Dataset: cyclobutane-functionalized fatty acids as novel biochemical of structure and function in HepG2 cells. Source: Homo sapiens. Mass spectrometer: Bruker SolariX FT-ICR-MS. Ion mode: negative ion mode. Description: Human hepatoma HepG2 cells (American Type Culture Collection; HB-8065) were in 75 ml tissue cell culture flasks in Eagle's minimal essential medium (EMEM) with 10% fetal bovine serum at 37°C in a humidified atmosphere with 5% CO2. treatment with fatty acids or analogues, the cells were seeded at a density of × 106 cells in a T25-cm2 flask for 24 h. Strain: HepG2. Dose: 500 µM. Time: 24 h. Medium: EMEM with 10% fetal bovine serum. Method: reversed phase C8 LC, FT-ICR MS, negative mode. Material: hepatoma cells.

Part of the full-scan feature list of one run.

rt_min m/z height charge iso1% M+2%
25.45 1040.620 6.9e5 1 71 24
25.45 711.562 2.1e5 - - -
25.45 229.505 1.8e5 3 45 -
25.47 852.552 6.2e5 - - -
25.47 637.492 5.6e5 1 42 -
25.47 238.178 5.1e5 - - -
25.47 1403.944 1.9e5 1 70 -
25.48 1000.720 2.9e5 - - -
25.48 671.067 1.9e5 - - -
25.48 812.559 1.8e5 1 80 -
25.50 836.522 7.5e5 1 56 -
25.50 296.540 2.4e5 3 55 -
25.51 726.491 2.7e5 - - -
25.51 1071.769 1.8e5 - - -
25.53 889.555 3.8e6 1 53 17
25.53 786.509 1.1e6 1 56 -
25.53 1003.749 7.2e5 1 74 -
25.53 687.482 2.8e5 - - -
25.53 1429.952 2.5e5 1 116 -
25.53 663.506 2.3e5 - - -
25.54 714.492 1.0e7 1 42 10
25.54 915.569 7.5e5 1 55 -
25.54 238.178 6.8e5 3 40 -
25.54 999.717 4.6e5 - - -
25.56 775.530 1.5e6 1 43 -
25.57 246.850 4.0e5 - - -
25.57 1277.756 3.5e5 1 64 38
25.60 1455.968 3.1e5 1 87 51
25.60 1251.743 2.0e5 1 82 -
25.62 1024.626 5.1e5 1 71 28
25.65 752.505 1.1e6 1 43 15
25.65 1482.981 2.4e5 - - -
25.66 740.506 1.1e7 1 44 -
25.66 246.850 6.5e5 3 40 -
25.66 1005.764 5.2e5 1 59 30
25.66 1532.997 2.2e5 - - -
25.68 747.548 2.5e6 - - -
25.69 886.592 3.2e5 - - -
25.69 1481.978 2.7e5 - - -
25.71 812.523 1.5e6 - - -
25.71 1001.733 6.6e5 - - -
25.72 778.518 2.7e5 - - -
25.72 814.528 2.5e5 - - -
25.74 749.554 3.0e5 - - -
25.74 1054.634 2.7e5 1 68 40
25.74 1065.737 1.8e5 1 73 -
25.75 788.561 9.5e5 1 56 -
25.75 814.575 5.5e5 1 56 -
25.75 856.583 4.0e5 - - -
25.75 747.531 2.0e5 - - -
25.77 817.536 2.4e5 - - -
25.78 748.551 1.2e6 - - -
25.78 1027.747 1.2e6 1 69 -
25.78 813.527 7.5e5 - - -
25.78 1531.994 2.1e5 - - -
25.78 722.496 2.0e5 1 57 -
25.78 779.522 1.9e5 - - -
25.80 673.467 6.1e5 1 38 -
25.80 748.511 4.1e5 1 40 -
25.81 790.519 5.8e6 1 49 11
25.81 1032.781 8.8e5 - - -
25.81 853.556 4.3e5 - - -
25.81 816.533 3.8e5 - - -
25.81 857.587 2.2e5 - - -
25.81 887.595 1.9e5 - - -
25.83 263.523 3.4e5 3 48 -
25.83 860.577 1.9e5 - - -
25.84 610.530 6.0e5 1 44 -
25.86 978.642 6.9e5 1 65 24
25.87 1031.778 1.4e6 - - -
25.87 838.537 3.3e5 1 59 -
25.89 1004.656 4.2e5 1 61 38
25.89 689.521 3.8e5 1 60 -
25.89 352.627 2.8e5 - - -
25.90 647.453 3.8e5 - - -
25.90 1030.670 1.8e5 1 65 -
25.92 589.509 1.3e6 1 48 11
25.92 891.571 2.0e5 1 49 -
25.95 563.495 1.6e6 1 52 11
25.95 636.545 2.6e5 1 37 -
25.96 613.493 9.5e5 1 39 -
25.96 255.523 5.7e5 - - -
25.96 702.492 4.3e5 - - -
25.98 1029.763 1.5e6 1 68 -
25.99 1068.650 5.4e5 1 73 35
26.01 639.508 2.8e6 1 46 9
26.01 740.480 2.4e5 - - -
26.02 728.507 9.7e5 1 48 -
26.02 665.522 7.9e5 1 51 18
26.02 1033.792 6.4e5 1 64 27
26.02 816.599 2.9e5 1 51 -
26.02 1057.845 2.1e5 1 74 -
26.04 1055.724 2.5e5 - - -
26.05 752.343 4.5e5 1 41 -
26.05 246.850 4.1e5 - - -
26.07 1507.990 3.3e5 1 87 -
26.07 962.648 2.8e5 1 77 -
26.08 1055.777 8.3e6 1 67 -
26.08 351.955 5.6e5 3 62 -
26.08 917.585 2.4e5 - - -
26.08 905.682 1.9e5 - - -
26.10 353.299 1.9e5 3 79 -
26.13 1060.810 2.8e6 - - -
26.13 255.523 1.4e6 3 38 -
26.14 1777.224 2.7e5 1 100 -
26.14 800.605 2.0e5 1 45 -
26.16 353.299 2.4e5 3 65 -
26.16 1469.038 2.0e5 - - -
26.16 829.512 2.0e5 - - -
26.17 1059.806 4.3e6 - - -
26.17 1018.671 3.1e5 1 55 -
26.20 255.522 1.8e6 3 44 -
26.20 352.627 4.3e5 - - -
26.20 794.541 2.4e5 - - -
26.21 766.520 2.9e7 1 47 13
26.21 383.278 4.2e5 2 48 -
26.21 1779.236 4.0e5 1 97 97
26.21 383.264 3.0e5 - - -
26.21 153.316 2.1e5 - - -
26.23 1057.792 7.4e6 1 64 -
26.23 255.523 1.9e6 3 43 -
26.23 1534.011 1.6e6 1 97 56
26.23 1058.762 3.8e5 - - -
26.23 1524.026 1.9e5 - - -
26.24 352.627 4.8e5 3 67 -
26.24 1063.829 3.6e5 - - -
26.24 766.567 3.1e5 - - -
26.26 792.534 1.7e6 1 45 -
26.26 834.504 4.3e5 1 50 -
26.26 1560.018 2.3e5 1 81 -
26.27 1499.009 3.1e5 - - -
26.27 1483.994 2.8e5 - - -
26.27 767.486 2.4e5 - - -
26.27 907.698 2.3e5 1 73 -
26.29 1511.012 4.9e5 - - -
26.29 1057.739 2.4e5 - - -
26.32 1498.007 3.0e5 - - -
26.33 1061.820 1.5e6 1 69 -
26.33 247.522 5.8e5 - - -
26.35 1510.008 4.6e5 - - -
26.35 691.537 3.6e5 1 50 -
26.36 1484.997 2.7e5 - - -
26.39 353.299 2.4e5 - - -
26.39 1731.261 1.9e5 1 75 -
26.41 933.712 7.9e5 - - -
26.42 238.850 7.3e5 - - -
26.42 690.493 4.1e5 - - -
26.42 957.710 2.7e5 - - -
26.42 1757.263 2.0e5 1 77 66
26.44 247.856 5.9e5 - - -
26.44 1194.726 3.7e5 1 82 47
26.44 932.700 2.2e5 - - -
26.44 818.548 2.1e5 - - -
26.44 1060.845 2.0e5 - - -
26.45 638.560 6.3e5 - - -
26.47 1032.685 2.3e6 1 70 19
26.47 719.517 2.5e5 - - -
26.47 986.683 1.9e5 - - -
26.48 716.507 1.4e7 1 42 11
26.48 247.522 1.9e6 - - -
26.48 788.524 1.1e6 1 44 -
26.48 238.850 8.8e5 3 40 -
26.48 934.715 5.4e5 - - -
26.50 1460.002 1.3e6 1 90 45
26.50 742.495 9.6e5 1 46 29
26.50 690.589 5.7e5 1 53 -
26.50 1433.983 3.6e5 1 82 -
26.50 742.565 3.2e5 1 71 -
26.50 665.578 2.6e5 - - -
26.50 1449.003 2.2e5 - - -
26.50 358.269 2.1e5 2 45 -
26.50 1704.146 2.0e5 1 120 92
26.50 691.496 1.9e5 - - -
26.51 1006.671 1.5e6 1 67 21
26.51 1486.009 1.1e6 1 100 49
26.51 371.277 4.4e5 2 42 -
26.51 810.506 3.4e5 1 51 -
26.51 931.696 3.0e5 - - -
26.51 639.563 2.8e5 - - -
26.51 716.475 2.4e5 1 49 -
26.51 1537.028 2.1e5 - - -
26.51 805.513 2.0e5 - - -
26.53 742.521 3.1e7 1 43 11
26.53 247.522 2.0e6 3 40 -
26.53 1003.750 3.5e5 1 57 -
26.53 591.525 2.5e5 - - -
26.53 148.515 2.1e5 - - -
26.53 1657.216 1.9e5 - - -
26.54 664.575 4.6e5 - - -
26.54 1474.014 3.7e5 1 107 55
26.54 371.265 2.6e5 2 45 -
26.54 1447.999 2.3e5 - - -
26.54 781.538 2.0e5 - - -
26.56 754.521 9.6e5 1 45 14
26.56 935.727 7.5e5 1 75 -
26.56 667.538 4.7e5 1 58 -
26.57 870.643 1.5e6 1 45 15
26.57 1633.214 2.3e5 1 71 43
26.57 1660.232 2.2e5 1 94 70
26.59 641.523 5.2e5 1 48 -
26.59 780.535 3.8e5 - - -
26.59 693.552 2.5e5 - - -
26.60 961.741 2.6e6 - - -
26.60 1512.020 2.5e5 - - -
26.62 780.373 6.7e5 1 39 -
26.62 844.629 5.6e5 1 56 -
26.62 1659.228 3.3e5 - - -
26.65 962.744 1.8e6 - - -
26.65 1016.691 5.4e5 1 74 31
26.69 990.677 1.1e6 1 73 37
26.69 1011.753 5.5e5 - - -
26.69 1046.699 1.9e5 - - -
26.69 842.605 1.9e5 - - -
26.71 777.528 1.4e6 - - -
26.71 1040.785 2.7e5 - - -
26.71 814.539 2.4e5 1 54 -
26.72 1037.767 3.4e5 1 61 -
26.74 959.726 2.1e6 1 68 -
26.74 776.544 2.7e5 - - -
26.74 1513.026 1.9e5 1 94 -
26.75 985.740 1.6e6 1 77 -
26.75 965.763 4.3e5 - - -
26.75 854.649 4.2e5 1 59 -
26.75 678.589 2.6e5 1 50 -
26.77 828.635 6.6e5 1 56 -
26.77 1012.756 3.5e5 - - -
26.77 997.715 2.9e5 1 71 -
26.77 1023.729 2.7e5 1 69 -
26.77 1174.248 2.1e5 1 75 -
26.78 1021.689 4.8e5 1 37 -
26.78 751.514 4.5e5 - - -
26.78 778.531 3.9e5 - - -
26.78 708.599 2.0e5 - - -
26.78 804.539 1.9e5 - - -
26.80 258.858 2.0e5 - - -
26.80 1500.020 1.9e5 - - -
26.81 652.575 1.9e5 - - -
26.83 1020.686 7.1e5 - - -
26.83 976.758 2.2e5 - - -
26.83 975.756 1.9e5 - - -
26.84 776.525 3.2e6 - - -
26.87 750.511 1.1e6 - - -
26.87 1501.024 2.1e5 - - -
26.89 999.732 2.0e5 1 48 -
26.93 858.642 3.7e5 1 64 -
26.93 1030.757 1.9e5 - - -
26.95 730.522 6.6e5 - - -
26.95 1004.692 3.6e5 1 61 -
26.98 963.757 1.7e6 1 67 -
26.98 1015.735 2.2e5 - - -
26.98 863.674 1.9e5 - - -
26.99 256.194 4.9e5 - - -
26.99 338.622 3.2e5 - - -
26.99 989.833 2.1e5 1 67 -
26.99 977.771 2.1e5 - - -
27.01 692.605 1.8e6 1 46 10
27.01 794.550 7.5e5 1 47 -
27.01 329.950 6.4e5 - - -
27.01 989.724 3.4e5 - - -
27.01 836.520 1.9e5 - - -
27.02 990.744 5.8e5 - - -
27.02 771.545 2.5e5 - - -
27.02 1737.245 1.9e5 - - -
27.04 757.540 1.9e5 - - -
27.05 337.950 3.9e5 3 72 -
27.05 1739.257 2.5e5 1 79 56
27.05 1004.745 2.1e5 - - -
27.07 768.536 9.0e6 1 50 13
27.07 1013.768 7.1e6 1 71 -
27.07 256.194 5.6e5 3 46 -
27.07 1711.244 2.8e5 1 104 -
27.07 1538.042 2.4e5 - - -
27.08 987.755 8.7e6 1 68 -
27.08 1039.781 3.1e5 - - -
27.08 842.649 1.8e5 1 67 -
27.10 1034.699 9.5e5 - - -
27.10 666.590 8.5e5 1 48 13
27.10 756.537 4.1e5 - - -
27.10 1036.706 2.1e5 1 53 -
27.11 329.278 5.6e5 3 65 -
27.11 731.525 2.9e5 1 27 -
27.11 1738.248 1.9e5 - - -
27.13 1002.773 2.6e5 - - -
27.13 1539.044 2.1e5 - - -
27.13 889.688 1.9e5 - - -
27.14 1035.703 6.0e5 - - -
27.16 1716.272 2.2e5 - - -
27.17 808.403 6.7e5 1 49 -
27.17 1019.767 2.0e5 - - -
27.19 991.785 6.4e6 1 68 27
27.19 330.621 3.6e5 3 69 -
27.19 992.820 3.3e5 1 41 -
27.20 872.658 5.3e5 1 51 26
27.20 1003.785 4.3e5 1 71 -
27.20 1001.770 3.0e5 - - -
27.20 339.294 1.9e5 - - -
27.23 1015.832 2.3e5 1 87 -
27.23 992.743 2.0e5 - - -
27.25 706.620 2.3e5 - - -
27.26 989.770 1.2e7 1 66 -
27.26 1015.783 7.4e6 1 70 -
27.26 329.950 7.5e5 3 62 -
27.26 820.564 3.3e5 - - -
27.28 1018.707 5.1e5 1 63 -
27.28 338.622 4.1e5 3 70 -
27.31 821.567 1.9e5 - - -
27.32 1006.759 2.6e5 - - -
27.34 1005.799 2.8e5 - - -
27.35 802.539 1.2e6 1 54 -
27.35 856.664 3.4e5 1 67 -
27.37 680.605 5.2e5 1 53 -
27.38 1043.812 6.6e5 1 71 -
27.41 1041.797 6.3e5 1 75 -
27.41 994.747 3.9e5 - - -
27.41 866.693 2.6e5 - - -
27.41 1018.771 2.5e5 - - -
27.41 991.739 2.2e5 - - -
27.43 1017.798 4.3e6 1 64 27
27.43 991.816 4.1e5 - - -
27.43 339.294 2.5e5 3 64 -
27.43 991.832 1.9e5 - - -
27.44 994.795 4.2e5 - - -
27.44 992.759 3.7e5 - - -
27.44 1692.280 1.9e5 - - -
27.46 993.743 4.8e5 - - -
27.46 996.763 3.1e5 - - -
27.46 829.557 2.8e5 - - -
27.46 1006.803 1.9e5 - - -
27.47 865.689 4.6e5 - - -
27.47 1046.831 2.7e5 - - -
27.50 891.703 9.8e5 1 62 -
27.50 857.651 1.9e5 - - -
27.52 828.554 4.0e5 - - -
27.52 1031.814 3.8e5 1 71 -
27.53 1029.799 3.8e5 - - -
27.53 239.521 3.0e5 - - -
27.54 1020.817 5.1e5 1 35 -
27.59 1030.802 3.1e5 - - -
27.60 893.719 9.8e5 1 64 27
27.60 1021.773 2.4e5 - - -
27.62 694.620 9.6e5 1 53 -
27.62 943.731 4.3e5 - - -
27.63 836.432 8.4e5 1 36 -
27.63 995.759 4.3e5 - - -
27.65 919.733 2.3e6 1 58 -
27.69 917.717 6.2e5 1 65 -
27.71 239.521 7.1e5 - - -
27.72 969.745 3.6e5 1 73 -
27.72 955.707 3.0e5 - - -
27.72 944.735 2.8e5 - - -
27.74 1022.777 2.2e5 - - -
27.75 719.499 2.2e5 - - -
27.75 1450.015 2.2e5 - - -
27.77 719.550 1.9e5 - - -
27.77 956.710 1.8e5 - - -
27.78 239.521 9.1e5 - - -
27.78 771.554 6.2e5 1 30 -
27.78 1045.828 4.0e5 - - -
27.78 998.778 2.9e5 - - -
27.78 359.277 2.2e5 2 43 -
27.78 786.507 2.1e5 - - -
27.80 718.523 1.4e7 1 44 11
27.80 744.537 6.3e6 1 49 12
27.80 933.748 2.6e5 - - -
27.80 1620.235 2.2e5 - - -
27.81 1438.013 4.2e5 1 86 -
27.83 770.551 1.2e6 - - -
27.83 718.507 1.2e6 1 43 -
27.83 718.498 4.9e5 1 46 -
27.83 1464.032 4.1e5 1 91 -
27.83 718.555 2.5e5 1 47 -
27.84 719.542 4.7e5 - - -
27.84 718.547 4.4e5 - - -
27.84 248.194 3.2e5 3 52 -
27.86 997.774 4.2e5 - - -
27.86 239.856 3.8e5 - - -
27.86 1619.231 2.3e5 - - -
27.86 1567.195 1.9e5 - - -
27.87 1593.209 2.4e5 1 107 84
27.87 1645.252 1.9e5 1 104 -
27.90 1440.021 2.2e5 - - -
27.90 1623.255 2.0e5 - - -
27.93 1647.263 2.9e5 1 107 -
27.96 1621.246 3.4e5 1 108 -
27.96 974.751 1.8e5 - - -
27.98 973.776 2.9e6 1 70 26
27.98 950.774 3.4e5 - - -
27.98 324.618 1.8e5 3 64 -
27.99 947.762 6.0e6 1 65 -
28.01 921.749 2.7e6 1 57 19
28.01 315.945 3.8e5 3 59 -
28.05 971.761 1.2e6 1 77 -
28.07 945.747 2.0e6 1 75 -
28.08 864.462 7.0e5 1 36 -
28.14 959.762 1.9e5 - - -
28.16 999.789 3.7e5 - - -
28.16 935.763 2.4e5 - - -
28.16 964.752 2.0e5 - - -
28.16 796.565 1.8e5 1 45 -
28.16 987.792 1.8e5 - - -
